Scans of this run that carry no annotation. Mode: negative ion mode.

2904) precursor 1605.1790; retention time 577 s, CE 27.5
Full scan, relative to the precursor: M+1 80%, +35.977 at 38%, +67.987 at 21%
139.1906 52
175.8004 51
196.6780 56
241.2173 414
255.2332 368
285.2591 130
288.2927 999
329.2492 727
403.7889 73
477.0484 80
480.3103 162
552.6623 88
615.3016 85
737.5871 376
792.5547 256
1418.3555 103
1529.4393 97

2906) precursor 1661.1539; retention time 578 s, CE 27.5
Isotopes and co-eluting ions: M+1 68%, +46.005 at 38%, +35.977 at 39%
209.4122 61
220.9099 66
255.2328 461
256.2378 105
285.2581 251
321.1919 73
329.2484 999
330.2522 203
480.3117 79
792.5551 237
793.5555 177
880.8109 94
1057.9573 91

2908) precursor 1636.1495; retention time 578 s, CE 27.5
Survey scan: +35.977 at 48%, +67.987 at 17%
112.6731 68
170.8560 76
213.9047 92
249.3615 133
255.2326 830
279.2332 188
281.2485 183
285.2591 189
305.2493 872
329.2485 999
342.5532 128
423.5415 122
438.6332 117
480.3110 146
768.5571 488
792.5564 338

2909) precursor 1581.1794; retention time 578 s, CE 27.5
111.3408 74
112.1096 67
145.8228 97
159.5022 81
241.2180 363
255.2332 235
279.2334 453
288.2925 999
305.2484 882
319.1476 106
328.3349 99
330.2871 131
336.6968 119
462.1833 125
466.2932 164
496.2967 128
737.5826 377
768.5557 474

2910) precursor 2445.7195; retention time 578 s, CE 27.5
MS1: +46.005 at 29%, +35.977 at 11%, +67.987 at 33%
190.8321 68
204.2098 67
241.0124 215
247.2071 72
255.2318 77
283.2642 292
303.2325 223
305.2483 96
330.1426 85
456.5909 95
476.5692 80
506.3477 83
515.0909 82
534.6898 96
556.4715 80
825.1409 94
885.5543 999
886.5514 301
897.9242 106
1415.3140 103
1500.7036 112
1847.7352 154

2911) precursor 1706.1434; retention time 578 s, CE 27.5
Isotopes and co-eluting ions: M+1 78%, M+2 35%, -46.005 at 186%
120.9304 65
192.6854 87
241.0112 181
283.2655 223
303.2344 176
312.3801 86
387.2023 90
518.7397 127
549.0629 107
589.4499 114
607.2223 110
738.2872 121
863.2150 119
885.5491 999
1385.6300 141
1547.1345 138
1642.8738 152

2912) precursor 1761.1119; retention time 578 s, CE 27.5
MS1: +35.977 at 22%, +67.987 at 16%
152.9964 79
167.0671 64
203.0905 57
241.0118 254
247.2953 67
250.2664 62
279.1211 68
282.2887 63
283.2642 348
284.2650 104
303.2321 243
419.2536 131
581.3105 137
641.0561 86
885.5522 999
886.5533 708
941.7537 94

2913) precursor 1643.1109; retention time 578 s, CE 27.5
120.8428 42
152.9968 81
161.7050 47
166.0026 54
212.2741 54
220.5132 64
241.0121 172
283.2646 99
303.2326 202
581.3133 119
603.2960 82
807.6901 85
840.5645 84
885.5540 999
1214.6089 95

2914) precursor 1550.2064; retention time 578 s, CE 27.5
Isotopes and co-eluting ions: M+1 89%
279.2330 255
280.2353 132
281.2471 142
288.2929 999
337.2453 136
529.8538 142
652.6996 148
737.5874 281
750.9907 150
930.8569 150
1323.0267 156

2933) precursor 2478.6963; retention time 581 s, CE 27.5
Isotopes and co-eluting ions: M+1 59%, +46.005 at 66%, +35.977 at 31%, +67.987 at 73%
201.9817 92
214.1455 85
223.8548 108
241.0114 203
246.5387 96
283.2641 253
303.2318 274
318.5312 119
378.4957 115
658.9907 124
885.5539 999
886.5497 530
887.5553 150
1140.0948 158

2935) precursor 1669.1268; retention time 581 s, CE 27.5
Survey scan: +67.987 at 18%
124.6594 41
152.9972 98
202.5676 42
223.0017 78
235.3787 50
241.0126 328
283.2648 499
284.2675 71
297.0367 70
303.2327 391
304.2368 100
419.2578 225
581.3057 118
582.3149 92
599.3221 67
841.7415 75
885.5492 999
886.5518 877
972.2791 64

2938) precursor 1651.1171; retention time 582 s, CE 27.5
122.2205 130
165.7132 152
197.7649 164
241.0127 532
283.2640 410
303.2325 544
885.5490 999
886.5533 921
891.1088 282
1261.3190 274

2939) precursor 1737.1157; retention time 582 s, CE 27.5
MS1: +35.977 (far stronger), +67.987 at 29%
210.8409 93
226.4608 113
229.9691 101
241.0117 203
283.2651 299
303.2343 289
563.8139 129
873.1467 151
885.5423 999
886.5527 692
1374.4546 200

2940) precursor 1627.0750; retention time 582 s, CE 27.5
126.5465 153
135.9343 142
143.0795 171
173.6183 165
283.2641 273
303.2331 523
334.1347 226
404.4432 215
885.5446 999
886.5533 882
1193.6851 333

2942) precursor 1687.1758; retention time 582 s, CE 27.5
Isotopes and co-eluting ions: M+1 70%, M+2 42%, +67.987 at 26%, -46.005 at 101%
122.9193 175
184.9088 224
216.4019 302
247.9519 297
255.2346 358
329.2498 999
628.0227 379
634.2136 324
779.9638 446

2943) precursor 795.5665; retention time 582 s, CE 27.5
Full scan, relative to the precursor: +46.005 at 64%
56.9417 140
91.9733 436
91.9793 291
92.0795 149
185.8988 148
199.9730 176
279.2327 349
280.2368 190
281.2481 306
282.2531 318
286.2809 303
305.2477 999
306.2508 706
331.8498 162
331.8904 183
366.1832 149
401.3003 160
442.2603 181
606.6228 152

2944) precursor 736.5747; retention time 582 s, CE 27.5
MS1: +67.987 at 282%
84.9516 150
91.9733 378
91.9785 291
117.0515 136
227.2034 227
241.2169 390
255.2332 354
287.2860 999
362.3695 159
437.0681 145
607.0311 168
642.8515 168

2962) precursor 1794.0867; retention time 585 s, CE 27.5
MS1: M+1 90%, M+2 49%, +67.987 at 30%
131.3116 129
145.0862 130
172.2813 143
185.3689 138
237.5294 162
241.0115 483
283.2636 444
303.2339 372
442.9669 200
471.9379 211
581.3104 330
885.5502 999
886.5550 664
1390.6897 247
1480.2919 240

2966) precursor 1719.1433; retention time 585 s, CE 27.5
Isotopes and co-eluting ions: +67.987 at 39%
129.3076 69
156.3088 72
190.8307 74
241.0131 303
283.2640 364
303.2334 376
408.9203 130
419.2579 166
435.7882 107
484.5242 108
495.9620 112
581.3098 133
680.7231 115
761.5845 118
885.5497 999
886.5522 579
1508.2170 127
1660.3854 172

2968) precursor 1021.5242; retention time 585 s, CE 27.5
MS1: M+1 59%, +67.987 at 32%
91.9759 581
121.8572 104
152.9962 133
223.0003 168
241.0129 322
283.2650 383
303.2324 368
419.2586 183
450.0515 139
581.3099 199
706.5294 124
767.3808 131
885.5436 999

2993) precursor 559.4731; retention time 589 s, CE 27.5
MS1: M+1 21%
91.9722 150
91.9781 244
337.8647 86
541.4648 103
559.4739 999

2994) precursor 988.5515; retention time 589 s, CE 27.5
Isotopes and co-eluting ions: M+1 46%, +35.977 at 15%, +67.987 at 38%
76.9002 175
88.9926 194
91.9768 999
112.9869 859
307.2907 239
772.7906 248

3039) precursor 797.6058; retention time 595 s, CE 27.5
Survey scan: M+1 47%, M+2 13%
241.2179 349
288.2927 999
466.2931 52
737.5865 56

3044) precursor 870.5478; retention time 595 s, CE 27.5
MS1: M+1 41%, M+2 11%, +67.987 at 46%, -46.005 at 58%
91.9778 762
112.9874 999
177.8996 236
233.8925 232
342.7820 208
409.8723 247

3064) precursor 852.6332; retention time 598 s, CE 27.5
78.9595 83
91.9724 55
91.9787 65
168.0442 316
224.0707 59
255.2333 626
281.2485 99
285.2591 274
303.2339 112
329.2486 999
480.3094 123
792.6121 480

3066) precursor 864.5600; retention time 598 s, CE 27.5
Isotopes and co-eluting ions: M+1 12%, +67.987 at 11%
78.9593 177
91.9722 243
91.9781 371
130.1600 164
152.9977 190
241.0126 421
245.7988 136
246.9326 168
279.2323 355
280.2374 325
283.2640 210
284.2671 365
285.2718 198
331.2635 999
542.2742 177
864.5594 652

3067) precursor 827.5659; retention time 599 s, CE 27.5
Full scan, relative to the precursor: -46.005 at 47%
91.9725 476
91.9788 390
255.2327 411
256.2369 244
303.2324 999
304.2374 619
612.6906 157
778.8149 156

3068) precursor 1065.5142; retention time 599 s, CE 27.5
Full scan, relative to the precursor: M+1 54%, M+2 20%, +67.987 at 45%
84.0428 121
91.9738 382
110.0356 93
117.9986 109
279.2337 132
283.2648 249
330.9820 154
371.3524 108
419.2581 146
483.6613 120
557.7562 115
861.5555 999
1037.8042 127

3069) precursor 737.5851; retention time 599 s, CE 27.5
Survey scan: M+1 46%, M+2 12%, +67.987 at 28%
67.0787 51
91.9752 279
183.0850 85
241.2170 338
279.7605 65
288.2926 999
310.2906 65
382.1291 65
565.9737 81
644.7810 73
728.0235 80

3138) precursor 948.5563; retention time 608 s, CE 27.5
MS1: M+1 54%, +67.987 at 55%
87.0800 81
91.9769 583
112.9870 999
140.8670 99
277.9375 94
391.4286 77
453.0761 81
636.5815 104

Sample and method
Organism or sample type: Mus musculus
Instrument: Thermo Q Exactive Orbitrap
Sample: medium: high-fat diet; material: blood plasma; treatment: vehicle; diet: HFD; sample source: Plasma
Project: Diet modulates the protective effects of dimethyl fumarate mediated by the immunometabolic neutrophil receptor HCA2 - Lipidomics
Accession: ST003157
